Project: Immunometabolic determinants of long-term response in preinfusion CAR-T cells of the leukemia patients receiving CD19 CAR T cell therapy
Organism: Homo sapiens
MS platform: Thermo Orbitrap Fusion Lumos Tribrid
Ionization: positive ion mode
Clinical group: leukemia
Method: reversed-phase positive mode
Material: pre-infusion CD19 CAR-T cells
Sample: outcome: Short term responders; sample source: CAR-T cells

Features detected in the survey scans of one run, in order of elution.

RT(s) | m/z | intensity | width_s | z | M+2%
813 | 113.107 | 6.4e5 | 13 | - | -
813 | 125.036 | 5.2e5 | 20 | - | -
813 | 241.198 | 1.3e6 | 143 | - | -
813 | 114.055 | 4.7e5 | 13 | - | -
814 | 200.972 | 4.5e5 | 131 | - | -
814 | 127.039 | 5.2e5 | 8 | 1 | -
814 | 130.050 | 5.1e5 | 5 | - | -
815 | 113.107 | 6.6e5 | 7 | - | -
815 | 270.242 | 3.0e5 | 112 | - | -
815 | 169.097 | 1.7e5 | 142 | - | -
816 | 131.052 | 2.4e5 | 17 | - | -
817 | 130.008 | 9.2e5 | 4 | - | -
817 | 115.087 | 5.0e5 | 11 | - | -
817 | 170.081 | 4.1e5 | 135 | 1 | -
817 | 139.050 | 3.0e5 | 16 | - | -
817 | 167.090 | 2.2e5 | 157 | - | -
817 | 167.977 | 1.7e5 | 122 | - | -
818 | 127.039 | 5.6e5 | 4 | - | -
818 | 148.019 | 3.2e5 | 83 | - | -
819 | 130.008 | 9.5e5 | 5 | - | -
819 | 141.066 | 7.0e5 | 7 | - | -
819 | 137.132 | 6.2e5 | 3 | - | -
819 | 130.050 | 5.2e5 | 5 | - | -
819 | 178.286 | 2.0e5 | 3 | - | -
820 | 126.055 | 5.3e5 | 8 | - | -
820 | 139.982 | 1.2e6 | 101 | - | -
820 | 128.951 | 7.3e5 | 5 | - | -
821 | 125.036 | 5.3e5 | 8 | - | -
822 | 127.039 | 5.3e5 | 2 | - | -
822 | 132.065 | 3.4e5 | 50 | - | -
822 | 128.071 | 2.2e5 | 127 | - | -
822 | 169.122 | 1.7e5 | 101 | - | -
823 | 113.107 | 6.0e5 | 5 | - | -
824 | 123.117 | 1.8e5 | 45 | - | -
825 | 128.951 | 6.2e5 | 3 | - | -
825 | 114.055 | 4.5e5 | 7 | - | -
825 | 159.969 | 5.6e5 | 111 | - | -
825 | 178.283 | 2.0e5 | 2 | - | -
826 | 130.008 | 8.4e5 | 5 | - | -
826 | 130.050 | 5.1e5 | 9 | - | -
826 | 124.039 | 6.0e5 | 6 | - | -
828 | 178.286 | 1.9e5 | 6 | - | -
828 | 126.136 | 1.9e5 | 130 | - | -
829 | 116.071 | 2.4e5 | 146 | - | -
829 | 331.002 | 2.1e5 | 141 | - | -
829 | 127.075 | 1.9e5 | 54 | - | -
829 | 137.132 | 6.8e5 | 5 | - | -
830 | 130.966 | 5.4e5 | 69 | - | -
830 | 124.039 | 6.0e5 | 11 | - | -
831 | 463.147 | 1.6e5 | 85 | - | -
832 | 114.055 | 4.4e5 | 2 | - | -
832 | 139.963 | 1.9e5 | 113 | - | -
832 | 111.080 | 1.8e5 | 90 | - | -
833 | 137.132 | 7.1e5 | 9 | - | -
833 | 130.050 | 5.4e5 | 4 | - | -
833 | 169.061 | 1.6e5 | 114 | - | -
833 | 126.055 | 5.4e5 | 12 | - | -
833 | 165.066 | 1.7e5 | 108 | - | -
834 | 130.008 | 8.6e5 | 3 | - | -
834 | 327.008 | 6.2e5 | 148 | - | -
834 | 125.036 | 5.5e5 | 5 | - | -
834 | 114.055 | 4.4e5 | 2 | - | -
834 | 178.286 | 2.3e5 | 5 | - | -
834 | 160.116 | 1.9e5 | 139 | - | -
835 | 115.087 | 5.0e5 | 7 | - | -
836 | 113.107 | 6.7e5 | 26 | - | -
836 | 158.081 | 1.7e5 | 135 | - | -
837 | 130.008 | 8.4e5 | 8 | - | -
837 | 111.055 | 3.8e5 | 90 | - | -
838 | 131.052 | 2.7e5 | 18 | - | -
838 | 128.019 | 2.7e5 | 43 | - | -
839 | 114.055 | 4.7e5 | 7 | - | -
839 | 127.087 | 4.6e5 | 80 | - | -
839 | 178.284 | 2.3e5 | 4 | - | -
840 | 124.039 | 6.2e5 | 4 | - | -
840 | 137.071 | 1.9e5 | 30 | - | -
840 | 185.154 | 1.7e5 | 93 | - | -
841 | 149.023 | 1.9e5 | 128 | - | -
841 | 143.082 | 1.3e6 | 127 | - | -
841 | 122.019 | 3.6e5 | 111 | - | -
841 | 123.117 | 2.2e5 | 18 | - | -
842 | 137.132 | 7.3e5 | 5 | - | -
842 | 125.036 | 5.5e5 | 7 | - | -
843 | 178.286 | 2.2e5 | 4 | - | -
843 | 167.107 | 2.1e5 | 139 | - | -
845 | 125.036 | 6.5e5 | 5 | - | -
845 | 124.039 | 6.2e5 | 7 | - | -
845 | 110.009 | 2.0e5 | 93 | - | -
846 | 137.132 | 8.1e5 | 2 | - | -
848 | 130.008 | 8.2e5 | 8 | - | -
848 | 130.050 | 5.7e5 | 9 | - | -
848 | 374.081 | 3.2e5 | 80 | - | -
848 | 269.978 | 1.6e5 | 60 | - | -
849 | 199.169 | 5.7e5 | 136 | - | -
849 | 141.066 | 7.6e5 | 46 | - | -
849 | 125.036 | 6.4e5 | 20 | - | -
849 | 120.024 | 5.2e5 | 27 | - | -
849 | 114.055 | 4.9e5 | 9 | - | -
849 | 131.052 | 2.5e5 | 15 | - | -
849 | 504.108 | 1.6e5 | 48 | - | -
850 | 135.945 | 4.8e5 | 6 | - | -
852 | 130.008 | 7.8e5 | 3 | - | -
852 | 113.107 | 6.0e5 | 3 | - | -
853 | 139.050 | 3.7e5 | 32 | - | -
853 | 132.004 | 3.4e5 | 108 | - | -
853 | 151.075 | 1.7e5 | 109 | - | -
854 | 113.034 | 6.4e5 | 64 | - | -
854 | 128.951 | 5.1e5 | 36 | - | -
854 | 137.132 | 8.2e5 | 9 | - | -
854 | 130.050 | 5.8e5 | 5 | - | -
854 | 114.055 | 5.1e5 | 6 | - | -
854 | 121.101 | 1.7e5 | 88 | - | -
855 | 127.050 | 2.8e5 | 103 | - | -
855 | 111.044 | 1.7e5 | 99 | - | -
856 | 127.039 | 6.3e5 | 38 | - | -
856 | 116.966 | 3.7e5 | 37 | - | -
857 | 227.219 | 6.3e5 | 69 | - | -
857 | 135.945 | 5.3e5 | 5 | - | -
857 | 167.055 | 3.3e5 | 102 | - | -
857 | 155.107 | 2.0e5 | 105 | - | -
858 | 132.065 | 3.9e5 | 71 | - | -
858 | 138.055 | 2.7e5 | 120 | - | -
858 | 159.076 | 1.8e5 | 129 | - | -
858 | 124.039 | 6.3e5 | 8 | - | -
858 | 113.107 | 6.2e5 | 8 | - | -
859 | 113.023 | 1.7e5 | 65 | - | -
859 | 148.019 | 2.4e5 | 48 | - | -
859 | 430.089 | 2.1e5 | 93 | - | -
860 | 159.065 | 1.6e5 | 98 | - | -
861 | 113.964 | 1.2e6 | 5 | - | -
861 | 155.082 | 5.4e5 | 139 | - | -
861 | 155.070 | 1.9e5 | 111 | - | -
861 | 197.154 | 2.1e5 | 136 | - | -
862 | 127.075 | 2.2e5 | 63 | - | -
862 | 359.064 | 2.2e5 | 56 | - | -
862 | 124.039 | 6.1e5 | 4 | - | -
862 | 130.050 | 5.6e5 | 13 | - | -
862 | 145.134 | 2.9e5 | 139 | - | -
862 | 143.034 | 2.2e5 | 92 | - | -
862 | 115.075 | 1.8e5 | 72 | - | -
863 | 137.132 | 8.0e5 | 8 | - | -
863 | 139.112 | 2.6e5 | 112 | - | -
863 | 107.086 | 2.3e5 | 101 | - | -
863 | 112.039 | 2.0e5 | 105 | - | -
864 | 113.964 | 1.1e6 | 5 | - | -
864 | 145.068 | 3.7e5 | 116 | - | -
864 | 141.055 | 1.6e5 | 103 | - | -
864 | 111.055 | 3.9e5 | 52 | - | -
864 | 171.076 | 3.8e5 | 139 | - | -
864 | 123.117 | 2.3e5 | 25 | - | -
864 | 115.039 | 1.8e5 | 95 | - | -
864 | 107.950 | 1.8e5 | 79 | - | -
864 | 137.071 | 1.7e5 | 17 | - | -
864 | 140.034 | 1.6e5 | 87 | - | -
865 | 126.055 | 6.2e5 | 33 | 1 | -
865 | 113.107 | 6.1e5 | 11 | - | -
865 | 389.112 | 5.3e5 | 114 | - | -
865 | 129.066 | 5.1e5 | 66 | - | -
865 | 149.045 | 4.9e5 | 102 | - | -
865 | 145.050 | 4.6e5 | 96 | - | -
865 | 173.092 | 3.7e5 | 138 | - | -
865 | 106.992 | 1.8e5 | 71 | - | -
865 | 128.019 | 3.0e5 | 51 | - | -
865 | 153.066 | 2.6e5 | 137 | - | -
866 | 371.079 | 3.1e5 | 68 | - | -
866 | 143.070 | 1.7e5 | 93 | - | -
867 | 137.132 | 8.6e5 | 8 | - | -
867 | 115.087 | 4.8e5 | 15 | - | -
867 | 503.108 | 3.3e5 | 96 | - | -
867 | 142.050 | 2.2e5 | 96 | - | -
867 | 472.444 | 2.0e5 | 64 | - | -
867 | 123.080 | 2.0e5 | 113 | - | -
867 | 143.107 | 1.7e5 | 86 | - | -
867 | 130.008 | 7.6e5 | 7 | - | -
867 | 227.022 | 6.0e5 | 57 | - | -
869 | 447.118 | 4.4e5 | 110 | - | -
869 | 520.139 | 3.7e5 | 92 | - | -
869 | 171.138 | 2.4e5 | 101 | - | -
869 | 169.086 | 2.4e5 | 123 | - | -
869 | 521.137 | 2.3e5 | 92 | - | -
869 | 124.059 | 1.8e5 | 108 | - | -
870 | 127.039 | 6.9e5 | 10 | - | -
870 | 135.945 | 5.5e5 | 12 | - | -
870 | 114.055 | 4.8e5 | 9 | - | -
870 | 184.969 | 1.6e5 | 67 | - | -
871 | 113.034 | 6.2e5 | 17 | - | -
871 | 144.066 | 3.4e5 | 119 | - | -
871 | 150.014 | 2.5e5 | 100 | - | -
871 | 593.158 | 2.0e5 | 78 | - | -
873 | 125.036 | 6.4e5 | 7 | - | -
873 | 113.964 | 1.1e6 | 9 | - | -
873 | 130.008 | 7.2e5 | 9 | - | -
873 | 127.039 | 6.7e5 | 18 | - | -
873 | 359.029 | 2.7e5 | 92 | - | -
874 | 245.230 | 1.5e6 | 72 | - | -
874 | 471.441 | 5.6e5 | 61 | - | -
875 | 113.107 | 6.3e5 | 6 | - | -
875 | 130.050 | 5.8e5 | 13 | - | -
876 | 135.945 | 5.6e5 | 2 | - | -
877 | 129.066 | 4.4e5 | 2 | - | -
877 | 153.091 | 2.3e5 | 127 | - | -
878 | 141.066 | 7.4e5 | 21 | - | -
878 | 120.024 | 4.6e5 | 21 | - | -
878 | 125.056 | 1.9e5 | 97 | - | -
878 | 152.071 | 1.8e5 | 138 | - | -
879 | 371.124 | 3.3e5 | 57 | - | -
880 | 124.039 | 6.5e5 | 17 | - | -
880 | 329.005 | 5.9e5 | 145 | - | -
880 | 115.087 | 4.5e5 | 8 | - | -
880 | 109.101 | 3.7e5 | 101 | - | -
880 | 371.129 | 3.5e5 | 78 | - | -
880 | 375.078 | 2.4e5 | 57 | - | -
880 | 113.964 | 1.1e6 | 10 | - | -
880 | 126.055 | 5.5e5 | 11 | - | -
880 | 139.050 | 3.8e5 | 32 | - | -
880 | 131.052 | 2.5e5 | 22 | - | -
880 | 116.107 | 1.8e5 | 83 | - | -
881 | 139.982 | 1.1e6 | 17 | - | -
881 | 519.139 | 7.6e5 | 93 | - | -
881 | 446.121 | 7.0e5 | 99 | - | -
881 | 125.036 | 6.3e5 | 14 | - | -
881 | 115.050 | 3.5e5 | 102 | - | -
881 | 181.159 | 1.8e5 | 116 | - | -
881 | 120.056 | 1.8e5 | 130 | - | -
881 | 156.066 | 1.7e5 | 93 | - | -
881 | 157.097 | 4.2e5 | 142 | - | -
881 | 118.943 | 3.6e5 | 58 | - | -
881 | 157.122 | 1.6e5 | 93 | - | -
882 | 129.066 | 5.0e5 | 16 | - | -
882 | 114.055 | 4.7e5 | 6 | - | -
882 | 113.071 | 3.3e5 | 30 | - | -
882 | 141.091 | 2.2e5 | 108 | - | -
882 | 137.071 | 2.0e5 | 23 | - | -
882 | 124.039 | 6.2e5 | 4 | - | -
882 | 113.060 | 2.3e5 | 105 | - | -
883 | 153.127 | 8.7e5 | 101 | - | -
884 | 137.132 | 8.6e5 | 16 | - | -
884 | 299.079 | 5.5e5 | 63 | - | -
884 | 283.048 | 2.1e5 | 68 | - | -
885 | 268.978 | 6.2e5 | 67 | - | -
885 | 285.010 | 5.6e5 | 80 | - | -
885 | 282.051 | 3.2e5 | 49 | - | -
887 | 283.030 | 6.6e5 | 72 | - | -
887 | 115.086 | 4.2e5 | 4 | - | -
887 | 183.077 | 1.7e5 | 136 | - | -
887 | 117.055 | 1.6e5 | 51 | - | -
888 | 137.059 | 2.3e5 | 120 | - | -
888 | 157.061 | 1.8e5 | 107 | - | -
889 | 281.051 | 1.5e6 | 76 | - | -
889 | 298.083 | 9.4e5 | 68 | - | -
889 | 137.132 | 7.9e5 | 5 | - | -
889 | 130.050 | 6.3e5 | 7 | - | -
889 | 300.062 | 6.2e5 | 68 | - | -
889 | 229.002 | 3.1e5 | 66 | - | -
889 | 246.233 | 2.3e5 | 60 | - | -
889 | 167.081 | 1.8e5 | 125 | - | -
889 | 113.964 | 1.2e6 | 4 | - | -
889 | 373.081 | 1.1e6 | 83 | - | -
889 | 375.095 | 6.1e5 | 78 | 1 | -
889 | 429.089 | 5.3e5 | 109 | - | -
889 | 178.286 | 2.2e5 | 8 | - | -
890 | 124.039 | 7.1e5 | 9 | 1 | -
890 | 125.036 | 6.2e5 | 2 | - | -
890 | 235.169 | 3.4e5 | 111 | - | -
890 | 125.060 | 2.1e5 | 105 | - | -
890 | 286.989 | 1.9e5 | 52 | - | -
891 | 135.117 | 2.4e5 | 99 | - | -
891 | 129.127 | 2.1e5 | 92 | - | -
891 | 126.055 | 6.1e5 | 13 | - | -
891 | 301.059 | 3.8e5 | 50 | - | -
892 | 128.951 | 5.0e5 | 9 | - | -
892 | 131.052 | 2.2e5 | 7 | - | -
892 | 135.945 | 5.8e5 | 3 | - | -
892 | 226.043 | 1.8e5 | 33 | - | -
893 | 224.063 | 1.0e6 | 68 | - | -
893 | 225.061 | 7.6e5 | 61 | - | -
893 | 116.966 | 4.1e5 | 37 | - | -
893 | 163.940 | 3.4e5 | 66 | - | -
893 | 125.096 | 2.1e5 | 97 | - | -
893 | 225.043 | 1.1e6 | 76 | - | -
893 | 113.034 | 7.0e5 | 23 | - | -
893 | 130.008 | 7.0e5 | 5 | - | -
893 | 178.284 | 2.8e5 | 7 | - | -
893 | 139.075 | 2.8e5 | 127 | - | -
895 | 202.089 | 2.0e5 | 5 | - | -
